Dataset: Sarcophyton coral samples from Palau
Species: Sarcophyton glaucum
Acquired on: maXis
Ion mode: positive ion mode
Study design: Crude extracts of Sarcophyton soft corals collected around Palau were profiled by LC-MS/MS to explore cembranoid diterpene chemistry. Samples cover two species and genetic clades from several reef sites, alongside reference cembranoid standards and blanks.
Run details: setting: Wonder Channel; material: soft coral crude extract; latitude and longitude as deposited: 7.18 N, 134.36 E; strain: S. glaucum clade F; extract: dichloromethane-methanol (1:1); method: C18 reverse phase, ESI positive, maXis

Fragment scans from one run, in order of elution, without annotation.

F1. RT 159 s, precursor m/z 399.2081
399.2081 999
339.1841 315
340.1894 49
115.9354 40
171.0971 39
119.0611 36
357.1886 34
197.0301 33
133.9476 30
161.0753 30
188.9037 30
343.1737 29
341.1672 28
113.9414 28
257.0541 27
123.0573 27
341.1996 27
184.0685 27
145.0459 26
177.0216 25
167.0683 24
157.0801 24

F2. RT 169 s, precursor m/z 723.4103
373.1911 999
371.1764 357
355.1789 276
374.1952 251
387.2068 242
357.1952 227
387.1719 220
313.1317 211
389.1860 147
375.2009 98
372.1795 93
721.3917 84
388.2121 69
356.1844 64
314.1333 60
358.2019 57
390.1934 48
339.1827 47
205.0668 38
388.1741 35
359.2093 30
391.1992 30

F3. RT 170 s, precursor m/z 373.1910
373.1911 999
313.1303 321
355.1802 198
371.1728 118
314.1333 78
356.1851 50
157.0806 30
143.0624 28
311.1898 26
107.0574 23
105.0440 21
195.0990 20
163.0566 20
161.0768 20
245.0996 18
197.1152 18
327.1504 18
145.0793 17
131.0622 17
229.9075 17
341.1652 16
243.1224 16

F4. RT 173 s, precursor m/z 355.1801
355.1800 999
339.1832 226
337.1706 214
353.1623 81
145.0794 72
159.0961 63
119.0612 61
338.1717 54
197.1162 48
311.1868 48
157.0800 47
169.0839 45
93.0423 44
107.0614 41
181.0823 38
155.0657 37
213.1129 32
121.0779 32
137.0748 30
340.1863 26
147.0906 22
135.0563 21

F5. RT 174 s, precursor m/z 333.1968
149.0754 999
131.0620 471
105.0443 428
171.0990 372
119.0614 349
133.0780 318
93.0429 316
145.0802 302
135.0573 287
159.0963 287
161.0766 284
157.0807 278
143.0651 274
147.0952 253
187.0945 246
333.1949 237
197.1154 230
165.0708 228
163.0904 224
169.0820 221
159.0620 220
147.0588 219

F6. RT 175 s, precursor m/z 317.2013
133.0779 999
105.0440 881
145.0798 782
159.0964 703
107.0595 646
131.0631 642
119.0617 637
183.0978 555
171.0968 544
93.0424 535
169.0830 531
157.0818 529
143.0647 506
197.1135 501
147.0956 463
185.1147 441
121.0778 424
199.1309 387
161.0761 381
159.0600 379
147.0601 369
173.1143 334

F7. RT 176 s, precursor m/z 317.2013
105.0441 999
145.0802 933
131.0626 873
133.0779 849
157.0809 785
143.0637 764
159.0967 684
171.0992 658
107.0595 636
183.0987 635
119.0616 593
147.0955 541
121.0773 498
197.1166 495
169.0813 487
155.0648 458
173.1146 445
93.0424 434
159.0601 401
195.1012 377
185.1152 371
161.0773 358

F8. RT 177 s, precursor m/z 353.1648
353.1628 999
133.0774 175
135.0576 161
295.1215 147
143.0627 136
145.0810 130
93.0424 123
121.0749 114
171.0962 110
121.0427 105
225.1138 105
119.0618 103
95.0593 101
157.0775 95
169.0794 87
162.0813 86
107.0594 82
149.0751 76
173.1129 74
351.1440 73
269.0342 69
161.0749 67

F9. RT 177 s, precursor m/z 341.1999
341.2010 999
105.0441 256
157.0802 244
339.1837 194
155.0660 170
119.0626 163
207.1028 140
198.1201 138
121.0768 136
339.1516 129
211.1297 128
197.1144 123
143.0657 117
144.0675 108
171.0938 105
131.0625 102
147.0611 96
281.1806 96
149.0754 91
195.0983 90
183.0964 90
211.0996 89

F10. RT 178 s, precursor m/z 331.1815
173.0771 999
131.0633 823
149.0747 814
119.0612 762
159.0974 757
143.0640 751
109.0394 741
145.0807 731
157.0810 715
105.0441 697
161.0760 683
183.0991 637
169.0825 633
147.0596 615
135.0574 606
107.0610 559
199.0983 528
91.0273 502
187.0938 491
209.1177 490
185.0800 490
133.0776 483

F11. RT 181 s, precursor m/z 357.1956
339.1850 999
357.1952 921
355.1789 414
340.1874 187
105.0436 99
119.0622 89
159.0953 84
201.1108 81
143.0626 77
145.0816 71
133.0786 69
81.0391 69
169.0831 68
157.0805 67
341.1989 63
185.1151 61
209.1163 60
91.0278 54
121.0771 49
337.1710 49
221.1178 47
235.0501 44

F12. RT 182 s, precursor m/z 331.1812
173.0768 999
159.0970 577
107.0611 566
145.0799 546
105.0434 514
135.0594 486
157.0799 475
161.0765 470
133.0785 455
147.0594 455
149.0751 430
197.1164 401
143.0639 398
131.0629 397
119.0614 385
183.0991 378
267.1611 369
175.0937 353
199.0931 352
201.1115 321
169.0808 303
177.0718 303

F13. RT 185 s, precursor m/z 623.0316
623.0309 999
540.0042 758
477.9860 285
558.0153 234
393.9646 156
475.9894 155
455.9821 135
413.9710 92
415.9659 89
541.0068 86
331.9470 82
351.9518 61
457.9795 56
289.9317 54
353.9486 36

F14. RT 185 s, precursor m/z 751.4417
387.2075 999
417.2193 977
357.1960 362
369.1961 260
388.2113 254
418.2234 242
413.1860 120
415.2029 94
399.2094 93
358.2003 86
355.1807 83
339.1855 77
414.1910 73
373.1908 68
370.1997 67
385.1904 63
359.1761 57
359.2099 55
337.1691 54
389.2195 52
419.2249 49
371.1720 47

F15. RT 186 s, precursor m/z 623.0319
623.0319 999
540.0042 775
477.9856 303
558.0148 240
475.9891 157
393.9641 145
455.9835 143
413.9710 111
415.9662 94
541.0063 77
331.9455 75
351.9521 51
289.9316 43
457.9784 39
353.9481 36

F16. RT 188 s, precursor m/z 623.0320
623.0319 999
540.0043 807
477.9856 320
558.0151 279
393.9641 190
475.9900 186
455.9826 156
413.9720 133
415.9673 111
541.0078 98
331.9449 94
351.9527 75
289.9330 53
457.9812 45
559.0186 40
373.9573 36
290.9162 36
478.9844 36
353.9482 34

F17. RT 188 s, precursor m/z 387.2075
369.1956 999
387.2080 615
337.1691 397
385.1926 300
370.1997 172
355.1792 124
338.1739 75
339.1824 38
121.0415 34
133.0792 34
327.2177 33
299.1131 32
157.0807 32
371.1974 32
329.1620 31
371.1752 28
155.0664 27
217.0697 24
351.1846 23
193.0808 23
215.0481 21
121.0786 21

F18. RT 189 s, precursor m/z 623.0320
623.0316 999
540.0037 844
477.9854 320
558.0150 278
475.9899 197
393.9645 197
455.9830 172
413.9724 133
415.9675 119
331.9456 101
541.0070 81
351.9525 68
457.9799 62
289.9317 52
353.9471 47
290.9177 43
269.9243 41
478.9872 38
395.9608 38
373.9571 35

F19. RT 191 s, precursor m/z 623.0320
623.0314 999
540.0045 809
477.9863 320
558.0150 274
393.9637 179
475.9898 174
455.9833 150
415.9673 121
413.9717 108
541.0073 95
331.9451 93
351.9523 70
289.9315 54
457.9789 50
353.9472 43
290.9171 37
559.0187 34

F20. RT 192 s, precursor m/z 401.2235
401.2225 999
399.2083 837
341.2001 355
355.1784 257
339.1537 256
115.9353 236
357.1632 207
339.1787 184
343.2135 176
105.0431 136
133.0779 136
356.1838 127
185.0775 121
119.0636 105
341.1583 103
371.1751 94
355.1494 90
383.2168 88
95.0580 87
239.1295 87
241.0618 85
369.1583 82

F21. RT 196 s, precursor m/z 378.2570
165.0714 999
163.0562 736
333.1971 643
203.0902 609
177.0727 378
189.0732 314
191.0887 309
151.0547 305
301.1706 291
205.1068 269
283.1568 252
273.1730 234
135.0585 212
149.0756 194
133.0778 167
334.2020 151
166.0766 132
145.0800 125
339.1803 102
302.1728 96
152.0572 93
159.0971 91

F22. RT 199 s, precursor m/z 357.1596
297.1352 999
357.1594 807
298.1392 144
257.1414 51
355.1797 40
315.1461 35
157.0806 34
143.0637 33
169.0828 28
195.1008 27
159.0972 27
145.0801 26
197.1158 26
209.1167 23
182.0898 22
155.0652 21
299.1436 20

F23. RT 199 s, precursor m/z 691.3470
357.1595 999
358.1630 228
297.1357 207
355.1794 44
298.1399 39
359.1674 25
341.1999 22

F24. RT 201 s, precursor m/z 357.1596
297.1358 999
357.1592 758
298.1397 161
355.1811 86
315.1466 40
119.0616 39
145.0797 34
169.0817 34
197.1130 29
105.0445 29
157.0825 27
257.1411 27
143.0643 24
195.0996 23
121.0771 22
211.1309 22
131.0618 21

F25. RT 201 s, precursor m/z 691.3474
357.1594 999
358.1630 233
297.1359 209
355.1810 108
298.1388 53
373.1910 38
359.1681 38
359.2112 29
356.1837 26
341.1982 20

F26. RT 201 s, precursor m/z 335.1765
257.1393 999
105.0437 922
131.0627 846
169.0816 837
145.0797 828
119.0614 825
107.0595 762
157.0811 743
211.1322 703
161.0760 700
109.0407 653
133.0787 652
159.0961 650
143.0630 637
159.0604 551
95.0216 546
121.0771 541
229.1439 541
197.1139 528
135.0585 519
171.0979 519
183.1000 515

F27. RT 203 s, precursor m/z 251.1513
135.0581 999
209.1374 529
191.1251 150
136.0639 144
251.1509 127
210.1411 99
137.0385 92
107.0599 89
105.0435 79
192.1318 79
121.0768 78
193.1070 72
152.0612 70
149.0744 60
135.0947 59
93.0423 55
145.0810 52
219.1257 51
139.0521 45
183.0936 44
81.0420 43
91.0268 42

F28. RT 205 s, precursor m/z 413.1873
413.1866 999
353.1648 737
354.1680 197
355.1786 192
309.1726 133
369.1978 71
145.0787 61
107.0596 58
133.0779 54
351.1505 45
356.1806 43
343.1790 40
121.0409 39
169.0807 39
411.1740 36
357.1905 36
353.2127 35
159.0975 34
121.0780 34
337.1717 34
187.0934 33
147.0592 32

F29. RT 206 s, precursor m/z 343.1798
343.1793 999
169.0831 160
267.1639 143
285.1722 140
187.0935 90
197.1160 87
159.0600 85
155.0645 82
119.0620 81
145.0789 79
171.0986 78
249.1488 78
211.1320 78
207.0998 71
157.0810 71
159.0965 70
131.0628 65
341.2006 65
149.0751 57
185.0781 57
239.1651 57
107.0603 51

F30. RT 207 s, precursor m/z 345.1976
343.1795 999
343.2158 424
143.0642 256
285.1740 224
169.0814 224
159.0957 219
267.1623 219
119.0628 213
183.0981 213
197.1167 202
145.0789 200
149.0742 195
131.0623 184
345.1939 178
157.0815 167
161.0763 166
171.0973 157
213.1102 149
159.0614 148
135.0584 145
147.0591 135
109.0390 130

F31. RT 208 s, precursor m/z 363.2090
169.0816 999
285.1737 918
267.1631 890
239.1647 667
159.0607 587
249.1501 533
155.0649 531
159.0969 508
145.0797 496
197.1160 496
173.0769 465
157.0811 459
187.0940 452
133.0780 440
211.1313 433
119.0619 402
183.0986 385
143.0636 351
211.0943 344
131.0633 338
105.0432 325
107.0595 317

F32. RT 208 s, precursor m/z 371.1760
371.1755 999
355.1800 195
155.0641 95
183.0984 93
369.1639 79
205.0676 77
123.0555 74
145.0800 74
329.1723 73
133.0790 72
231.0842 68
171.0978 66
123.0928 64
222.1274 64
247.9200 60
311.1618 60
119.0615 59
211.1322 56
105.0460 54
157.0815 54
199.0930 53
223.1302 52

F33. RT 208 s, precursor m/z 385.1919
385.1914 999
367.1790 110
383.1777 75
341.1986 39
357.1976 39
325.2045 29
145.0808 27
133.0788 26
119.0595 25
323.1529 25
93.0433 24
131.0623 24
368.1803 20
109.0774 20
355.1769 20
143.0662 19
121.0413 19
327.1549 19
157.0797 18
171.0982 18
159.0951 18
357.1546 17

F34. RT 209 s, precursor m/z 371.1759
371.1750 999
355.1812 100
369.1582 81
133.0792 80
119.0619 78
297.9781 63
159.0603 61
157.0801 58
105.0448 53
107.0598 50
187.0583 50
339.1837 49
329.1611 49
145.0815 45
169.0812 43
189.0697 42
149.1109 41
143.0628 41
221.1163 40
165.0026 37
185.1143 37
129.0482 36

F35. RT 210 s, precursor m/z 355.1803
355.1804 999
353.1623 73
159.0949 70
119.0598 67
105.0437 65
143.0646 58
133.0772 55
337.1672 55
339.1835 51
147.0948 45
93.0442 41
145.0795 40
169.0826 39
173.0772 39
157.0828 37
159.0587 36
209.1152 36
193.0800 36
311.1527 33
297.1373 33
182.0902 32
81.0423 32

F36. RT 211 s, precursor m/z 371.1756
371.1747 999
329.1616 67
355.1787 66
119.0621 59
133.0804 45
171.0986 43
343.1804 43
211.1307 41
173.1116 39
313.1320 37
313.1645 37
353.1671 36
187.0905 35
143.0644 34
353.9555 33
341.1641 33
133.0439 33
187.0544 32
107.0608 31
163.0547 31
185.0785 31
169.0814 31

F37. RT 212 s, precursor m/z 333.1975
145.0798 999
133.0785 866
119.0612 649
131.0628 646
143.0634 627
163.0921 606
149.0758 592
171.0972 584
105.0440 573
157.0812 565
107.0597 559
159.0973 553
169.0811 477
209.1159 455
93.0432 454
183.0988 454
147.0961 449
161.0765 443
121.0774 420
173.0773 414
91.0266 406
185.1146 403

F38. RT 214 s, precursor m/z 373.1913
373.1916 999
371.1762 253
147.0957 121
169.0820 100
119.0603 99
329.1624 99
257.1409 89
131.0643 85
145.0800 75
157.0813 73
187.0950 73
355.1782 71
93.0422 66
143.0648 65
155.0647 63
159.0961 62
197.1145 58
181.0828 56
211.1325 55
209.1142 53
339.1829 52
107.0614 51

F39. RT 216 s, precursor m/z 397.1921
397.1922 999
337.1681 223
339.1469 113
339.1834 74
355.1811 49
379.1824 44
357.1959 39
157.0807 37
338.1409 37
338.1738 34
341.1979 34
145.0788 31
93.0431 29
159.0970 26
195.0983 25
187.0911 23
147.0583 22
117.0457 22
135.0584 22
173.0782 20
135.0953 20
133.0824 19

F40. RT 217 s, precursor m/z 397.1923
397.1920 999
337.1682 178
339.1466 39
339.1846 39
379.1802 39
338.1703 31
119.0619 30
319.1569 23
133.0795 20
183.0999 17
157.0806 17
171.0982 16
123.0562 16
173.0789 16
185.1149 15
159.0955 15
169.0802 15
340.1535 14
343.1864 14
147.0596 13
105.0437 12
395.2136 12

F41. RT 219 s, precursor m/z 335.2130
145.0800 999
119.0616 928
133.0788 905
157.0812 786
105.0442 765
159.0963 756
107.0605 735
161.0764 703
131.0628 645
161.1126 645
143.0640 639
147.0954 639
169.0816 574
93.0425 556
171.0980 547
235.1187 537
173.1138 528
109.0757 513
135.0581 483
81.0410 472
147.0598 461
197.1146 460

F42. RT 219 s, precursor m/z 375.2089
373.1920 999
297.1753 178
375.2062 178
159.0968 167
119.0610 164
329.1642 127
183.0997 115
145.0786 112
147.0948 107
159.0608 102
133.0789 101
105.0441 101
155.0636 96
143.0627 94
251.1676 91
93.0414 90
157.0798 86
185.1148 86
195.1007 85
211.1312 84
223.1319 82
131.0641 77

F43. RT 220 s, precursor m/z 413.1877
413.1872 999
353.1645 727
354.1675 178
309.1718 104
355.1780 79
369.1964 57
310.1775 30
119.0608 20
211.1310 19
145.0826 17

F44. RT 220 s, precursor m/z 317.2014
159.0974 999
119.0618 841
143.0640 830
105.0438 824
133.0790 789
149.0750 784
131.0624 761
145.0798 706
93.0429 699
177.0725 687
157.0813 658
147.0953 636
121.0769 607
169.0809 592
161.0767 576
107.0595 549
185.1160 508
171.0971 487
197.1155 405
135.0569 390
159.0604 387
183.0977 385

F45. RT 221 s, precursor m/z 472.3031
408.3022 999
472.3026 857
409.3062 303
392.3087 92
337.2640 79
152.0482 64
135.0932 52
249.2083 48
95.0587 43
410.3159 35
308.2604 35
457.2822 34
138.0317 33
343.1495 31
389.1631 31
411.1760 31
361.1567 30
413.1937 29
415.2040 29
166.0662 25
236.1459 24
265.0649 24

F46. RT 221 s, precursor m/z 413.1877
413.1882 999
353.1640 822
354.1686 165
355.1775 139
309.1726 117
369.1963 62
211.1315 35
119.0627 34
356.1793 28
171.1006 27
181.0826 25
161.0749 25
310.1768 23
145.0799 23
149.0739 21
183.0993 20
163.0562 19
357.1933 19
143.0645 19
169.0822 18
157.0807 18
239.1645 17

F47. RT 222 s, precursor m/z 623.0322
623.0314 999
540.0041 836
477.9860 301
558.0157 253
475.9897 167
393.9645 158
455.9828 155
415.9665 103
413.9720 100
541.0072 100
331.9442 84
351.9523 56
289.9326 52
457.9799 46

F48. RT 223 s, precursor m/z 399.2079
399.2082 999
397.1924 479
339.1842 286
337.1676 175
340.1873 52
353.2013 36
379.1817 31
369.1963 27
133.0779 27
338.1698 26
183.1001 25
341.1949 20
157.0806 19
195.1000 18
115.9352 17
321.1627 17
319.1544 17
145.0820 17
109.0752 16
131.0629 16
243.1236 16
105.0444 15

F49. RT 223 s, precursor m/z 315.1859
105.0438 999
119.0613 962
145.0791 786
131.0628 618
133.0783 600
177.0724 590
147.0948 569
159.0963 535
149.0752 516
157.0806 493
161.0761 491
143.0638 487
121.0773 418
181.0824 407
169.0818 400
91.0263 396
171.0977 390
183.1003 354
93.0433 339
197.1163 325
209.1157 324
107.0602 305

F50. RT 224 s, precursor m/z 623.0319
623.0316 999
540.0041 781
477.9861 284
558.0151 250
475.9917 173
393.9650 172
455.9826 141
415.9677 99
541.0067 96
413.9710 94
331.9456 80
351.9519 64
289.9326 50
457.9800 48

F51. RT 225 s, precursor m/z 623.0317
623.0322 999
540.0045 850
477.9857 329
558.0153 275
393.9640 202
455.9832 195
475.9907 189
415.9674 126
413.9711 103
331.9448 101
541.0063 91
351.9514 68
457.9803 55
289.9330 53
478.9845 39
291.9275 36
290.9158 36
269.9260 35
329.9482 35

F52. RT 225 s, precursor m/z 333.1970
105.0441 999
119.0616 898
157.0810 849
143.0637 778
121.0786 771
145.0793 739
93.0424 720
171.0984 709
131.0627 698
147.0951 684
107.0602 677
133.0787 672
135.0947 651
159.0965 598
161.0765 597
109.0395 586
147.0595 548
173.0788 538
121.0412 535
189.1109 526
183.0981 509
91.0273 492

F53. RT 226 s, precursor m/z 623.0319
623.0320 999
540.0045 809
477.9857 328
558.0156 279
393.9650 181
475.9908 173
455.9836 149
413.9718 118
415.9676 109
331.9453 97
541.0065 86
351.9527 73
289.9313 54
457.9795 54
353.9481 44
559.0176 38
287.9364 37
478.9832 36

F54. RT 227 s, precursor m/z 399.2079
399.2072 999
397.1923 412
339.1839 216
319.1565 193
379.1814 182
341.2003 181
337.1693 145
381.1953 105
171.0974 81
380.1870 75
131.0612 68
143.0646 67
107.0597 62
197.1162 54
321.1707 44
183.0993 42
340.1919 42
157.0819 42
169.0826 39
159.0955 39
147.0614 38
105.0433 37

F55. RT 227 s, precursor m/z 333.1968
145.0805 999
143.0630 900
177.0725 787
157.0811 786
159.0958 717
147.0962 648
105.0442 614
131.0624 599
93.0422 592
147.0597 588
119.0622 577
171.0980 577
149.0755 572
135.0572 563
211.1318 537
227.1262 512
161.0747 494
107.0608 463
91.0274 462
133.0772 447
173.0780 423
175.0929 420

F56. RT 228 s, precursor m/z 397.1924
397.1929 999
379.1816 567
319.1578 547
337.1678 309
381.1970 188
171.0986 172
197.1158 151
169.0822 149
157.0804 131
339.1833 120
143.0638 118
131.0625 111
147.0591 110
155.0653 105
119.0618 104
380.1834 103
145.0803 97
320.1627 92
395.2122 92
133.0781 89
338.2002 86
195.1002 85

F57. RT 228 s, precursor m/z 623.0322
623.0319 999
540.0035 769
477.9857 264
558.0156 248
475.9899 172
393.9645 157
455.9836 136
413.9712 105
415.9666 100
331.9450 88
541.0065 87
351.9529 55
289.9308 54
457.9794 53

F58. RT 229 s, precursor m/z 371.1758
355.1796 999
371.1757 927
325.1345 484
369.1975 381
337.1707 360
353.1634 334
171.0969 262
119.0621 205
131.0639 191
157.0806 189
169.0828 161
105.0432 158
183.0981 158
199.1292 156
107.0612 151
339.1455 140
175.0926 134
159.0963 129
211.1318 125
213.1116 121
195.1005 118
188.0295 115

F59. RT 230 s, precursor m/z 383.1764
323.1521 999
383.1757 901
324.1544 194
159.0595 78
145.0790 56
283.1584 52
157.0803 50
159.0968 48
197.1169 47
119.0608 46
133.0773 45
187.0544 45
107.0611 38
143.0646 37
183.0990 37
131.0647 37
353.1694 36
211.1315 35
149.0758 33
325.1588 33
93.0405 32
341.1991 31

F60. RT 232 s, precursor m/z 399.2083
399.2083 999
339.1843 198
381.1953 138
337.1685 75
321.1728 61
397.1930 54
340.1870 43
382.1982 35
379.1818 34
145.0794 31
169.0820 31
159.0966 30
105.0444 29
355.2159 27
143.0644 27
147.0966 24
157.0804 22
121.0772 21
183.0997 21
341.1978 21
181.0833 19
131.0636 19

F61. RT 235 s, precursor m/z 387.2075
387.2080 999
285.1706 519
385.1916 218
124.9972 142
286.1744 72
369.1969 39
155.0644 38
145.0789 33
341.1646 31
355.1792 29
119.0603 29
169.0807 27
329.1663 27
133.0801 26
105.0457 26
227.1307 24
324.1541 23
353.1718 23
171.0989 23
173.1134 22
143.0628 21
161.0763 20

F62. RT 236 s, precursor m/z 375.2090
145.0793 999
373.1895 733
375.2056 714
133.0799 694
157.0807 635
121.0781 623
195.0999 622
105.0441 581
147.0953 570
135.0578 524
131.0618 522
143.0628 519
93.0429 499
169.0831 494
185.1143 491
197.1145 490
159.0956 472
257.1401 450
269.1781 442
107.0600 425
149.0751 412
209.1156 406

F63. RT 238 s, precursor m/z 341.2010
341.2003 999
339.1828 675
133.0791 158
169.0835 124
183.0996 115
145.0807 106
147.0934 99
157.0792 95
235.1361 92
159.0981 90
131.0625 87
130.0626 84
84.0536 84
173.1134 72
209.1132 70
281.1760 69
119.0611 67
142.0548 65
155.0670 63
95.0592 62
187.1288 61
107.0607 61
